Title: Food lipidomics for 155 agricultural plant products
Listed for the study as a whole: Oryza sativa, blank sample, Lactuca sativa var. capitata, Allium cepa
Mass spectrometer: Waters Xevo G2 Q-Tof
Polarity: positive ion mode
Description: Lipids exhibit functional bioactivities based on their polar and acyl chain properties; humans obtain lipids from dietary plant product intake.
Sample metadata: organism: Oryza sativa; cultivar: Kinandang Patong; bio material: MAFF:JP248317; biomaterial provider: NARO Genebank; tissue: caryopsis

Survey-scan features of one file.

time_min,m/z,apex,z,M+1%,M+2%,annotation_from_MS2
0.25,149.025,3.3e3,-,-,-,
0.26,118.087,2.6e4,1,5,-,
0.26,371.186,3.3e3,-,-,-,
0.26,173.080,3.1e3,-,-,-,
0.27,151.098,7.7e3,1,7,-,
0.27,195.126,4.8e3,-,-,-,
0.27,301.138,3.2e3,-,-,-,
0.27,129.054,2.9e3,-,-,-,
0.27,136.063,2.7e3,-,-,-,
0.27,140.071,2.4e3,-,-,-,
0.28,157.085,4.4e3,1,7,-,
0.28,387.177,2.7e3,-,-,-,
0.28,239.162,2.6e3,-,-,-,
0.28,211.098,2.2e3,-,-,-,
0.29,365.106,5.6e3,-,-,-,
0.29,135.104,2.4e3,-,-,-,
0.30,225.111,2.3e3,-,-,-,
0.31,317.135,4.7e3,1,22,-,
0.31,263.164,3.4e3,-,-,-,
0.31,239.165,3.2e3,-,-,-,
0.31,183.103,2.8e3,-,-,-,
0.32,295.154,6.3e3,1,19,-,
0.32,349.201,4.6e3,-,-,-,
0.32,172.135,4.3e3,-,-,-,
0.32,367.214,2.6e3,-,-,-,
0.32,197.119,2.1e3,-,-,-,
0.33,277.144,6.1e3,1,13,-,
0.33,155.108,2.6e3,-,-,-,
0.33,367.209,2.3e3,-,-,-,
0.33,251.184,2.2e3,-,-,-,
0.34,281.175,2.8e3,-,-,-,
0.34,365.197,2.2e3,-,-,-,
0.35,163.134,2.2e3,-,-,-,
0.36,331.190,5.0e3,1,32,-,
0.36,171.149,4.4e3,1,9,-,
0.36,348.216,2.8e3,-,-,-,
0.36,347.185,2.3e3,-,-,-,
0.38,261.149,2.3e4,1,24,-,
0.38,279.160,1.9e4,1,18,-,
0.38,301.142,4.8e3,-,-,-,
0.38,259.133,2.3e3,-,-,-,
0.39,301.139,3.6e3,-,-,-,
0.39,226.181,2.7e3,-,-,-,
0.42,351.217,8.9e3,1,27,9,
0.42,265.180,7.3e3,-,-,-,
0.43,247.170,6.0e3,-,-,-,
0.46,228.197,9.3e3,-,-,-,
0.46,223.171,5.3e3,-,-,-,
0.48,335.222,5.3e3,-,-,-,
0.48,333.206,3.9e3,-,-,-,
0.53,227.129,2.9e3,-,-,-,
0.58,144.983,4.2e3,-,-,-,
0.58,279.156,2.4e3,-,-,-,
0.60,281.175,2.7e3,1,26,-,
0.62,331.190,2.5e3,-,-,-,
0.63,263.165,3.3e3,-,-,-,
0.66,317.211,6.0e3,-,-,-,
0.72,319.227,4.2e3,-,-,-,
0.73,315.195,9.2e3,-,-,-,
0.74,316.203,2.2e3,-,-,-,
0.74,335.221,5.1e3,-,-,-,
0.76,332.221,3.4e3,-,-,-,
0.76,227.129,3.3e3,-,-,-,
0.76,316.199,2.1e3,-,-,-,
0.90,169.087,2.8e3,-,-,-,
0.93,211.134,2.9e3,-,-,-,
0.99,146.982,2.1e3,-,-,-,
1.10,211.134,2.4e3,-,-,-,
1.12,149.025,3.3e3,-,-,-,
1.17,144.983,3.0e3,-,-,-,
1.21,279.233,3.2e3,-,-,-,
1.23,316.285,4.6e3,-,-,-,
1.24,650.443,2.6e3,-,-,-,
1.27,280.262,2.1e3,-,-,-,
1.27,633.414,4.2e3,-,-,-,
1.28,280.266,2.4e3,-,-,-,
1.29,298.275,1.2e4,1,22,2,
1.29,267.171,3.6e3,-,-,-,
1.34,279.160,1.4e4,1,19,-,C16H23O4+
1.34,149.025,1.0e4,1,7,-,
1.34,205.087,6.7e3,1,14,-,
1.36,468.308,9.0e4,1,27,5,LPC 14:0; C22H46NO7P [M+H]+
1.39,518.324,6.9e3,1,37,9,
1.42,426.261,3.8e3,1,24,-,
1.45,169.086,3.1e3,-,-,-,
1.45,247.170,8.5e3,1,20,-,
1.45,265.181,5.4e3,-,-,-,
1.50,318.301,2.3e4,1,20,2,
1.50,279.233,1.9e4,1,19,-,
1.53,295.227,1.2e4,1,16,-,
1.53,277.217,4.0e3,1,27,-,
1.53,319.226,2.8e3,-,-,-,
1.59,522.343,2.8e3,1,8,-,
1.66,701.371,7.0e3,1,34,-,
1.67,696.417,6.4e3,1,36,-,
1.68,520.340,4.3e5,1,30,6,LPC 18:2; C26H50NO7P [M+H]+
1.68,542.320,1.1e4,1,25,-,
1.68,558.295,2.8e3,-,-,-,
1.70,1039.674,3.6e3,-,-,-,
1.70,543.335,2.5e3,-,-,-,
1.72,302.305,4.5e3,-,-,-,
1.75,478.294,3.0e4,1,25,4,LPE 18:2; C23H44NO7P [M+H]+
1.75,500.274,3.0e3,-,-,-,
1.79,297.242,1.7e4,1,19,-,
1.79,279.232,1.5e4,-,-,-,
1.82,297.244,1.5e4,1,21,-,
1.82,319.226,3.1e3,-,-,-,
1.85,454.293,3.6e3,-,-,-,
1.86,504.323,1.5e4,1,36,-,
1.89,496.339,6.6e5,1,28,5,LPC 16:0; C24H50NO7P [M+H]+
1.89,518.322,1.6e4,1,22,-,C24H50NNaO7P+
1.89,534.295,4.7e3,-,-,-,
1.93,534.362,6.5e3,1,36,-,
1.93,555.287,3.2e3,-,-,-,
1.93,355.285,2.3e3,-,-,-,
1.95,539.319,5.0e3,-,-,-,
1.95,476.273,2.4e3,-,-,-,
1.97,454.291,2.6e4,1,24,-,LPE 16:0; C21H44NO7P [M+H]+
1.97,311.294,2.1e3,-,-,-,
2.00,698.425,2.6e3,-,-,-,
2.00,703.388,2.3e3,-,-,-,
2.02,522.354,2.2e5,1,30,6,LPC 18:1; C26H52NO7P [M+H]+
2.03,544.336,7.4e3,1,29,-,
2.03,325.234,3.2e3,-,-,-,
2.03,303.254,2.6e3,1,34,-,
2.07,480.311,8.2e3,-,-,-,
2.07,299.256,3.5e3,-,-,-,
2.08,510.364,2.6e4,1,30,-,
2.08,281.248,8.1e3,-,-,-,
2.08,480.308,8.1e3,-,-,-,
2.08,531.292,4.2e3,1,40,-,
2.10,515.320,1.5e4,1,29,-,
2.13,324.289,9.9e3,1,23,-,
2.13,336.327,8.1e3,1,23,-,
2.15,228.197,3.5e3,1,11,-,
2.18,566.382,5.3e5,1,31,7,
2.18,588.364,1.2e4,1,30,-,
2.18,604.339,3.7e3,-,-,-,
2.20,352.321,6.0e3,1,35,-,
2.26,541.339,2.2e3,-,-,-,
2.27,355.368,2.7e3,1,26,-,
2.31,147.932,2.1e3,-,-,-,
2.33,355.284,2.1e4,1,25,-,C21H39O4+
2.33,337.274,5.9e3,1,20,-,
2.34,377.265,3.0e4,1,23,-,
2.34,372.311,2.8e4,1,26,5,
2.34,263.237,1.0e4,1,19,-,
2.34,393.241,5.4e3,-,-,-,
2.34,245.227,2.2e3,-,-,-,
2.41,524.371,3.5e4,1,32,6,LPC 18:0; C26H54NO7P [M+H]+
2.43,256.264,6.2e3,-,-,-,
2.47,326.305,4.2e3,1,32,-,
2.48,170.129,2.2e3,-,-,-,
2.49,354.339,3.2e3,-,-,-,
2.50,169.087,2.7e3,-,-,-,
2.51,354.336,3.9e3,-,-,-,
2.55,353.266,1.6e4,1,22,-,
2.55,331.284,1.2e4,-,-,-,
2.55,683.546,4.2e3,1,26,-,
2.55,313.270,3.7e3,-,-,-,
2.55,348.311,3.5e3,1,18,-,
2.58,227.130,2.2e3,-,-,-,
2.64,282.279,6.5e3,1,24,-,
2.66,379.281,1.4e4,1,26,-,
2.66,357.299,1.2e4,1,20,4,
2.66,374.329,7.0e3,-,-,-,
2.66,339.289,2.9e3,-,-,-,
2.68,395.253,2.4e3,-,-,-,
2.69,374.325,4.8e3,-,-,-,
2.71,170.129,2.4e3,-,-,-,
2.74,147.932,3.1e3,-,-,-,
2.74,309.277,3.1e3,-,-,-,
2.74,149.932,2.6e3,-,-,-,
2.74,190.959,2.4e3,-,-,-,
2.75,298.274,7.0e3,1,21,-,
2.77,228.197,4.1e4,1,16,-,
2.77,444.378,9.0e3,1,32,-,
2.77,173.133,6.3e3,1,17,-,
2.77,408.309,5.6e3,1,27,-,
2.77,209.156,4.1e3,1,15,-,
2.77,244.192,4.1e3,-,-,-,
2.77,191.144,3.4e3,-,-,-,
2.77,226.183,2.3e3,-,-,-,
2.78,193.155,3.4e3,-,-,-,
2.78,211.171,3.0e3,-,-,-,
2.78,163.149,2.8e3,-,-,-,
2.78,771.639,2.6e3,-,-,-,
2.78,198.184,2.2e3,-,-,-,
2.79,400.376,2.1e3,-,-,-,
2.79,424.281,2.1e3,-,-,-,
2.82,384.346,2.5e3,-,-,-,
2.91,163.149,2.2e3,-,-,-,
2.92,228.196,2.6e4,1,13,-,
2.92,244.191,1.0e4,-,-,-,
2.92,408.308,4.0e3,-,-,-,
2.92,173.133,3.9e3,-,-,-,
2.92,444.381,3.8e3,1,37,-,
2.94,284.294,1.6e4,1,19,-,
3.00,439.320,3.6e3,1,25,-,
3.01,227.128,3.0e3,-,-,-,
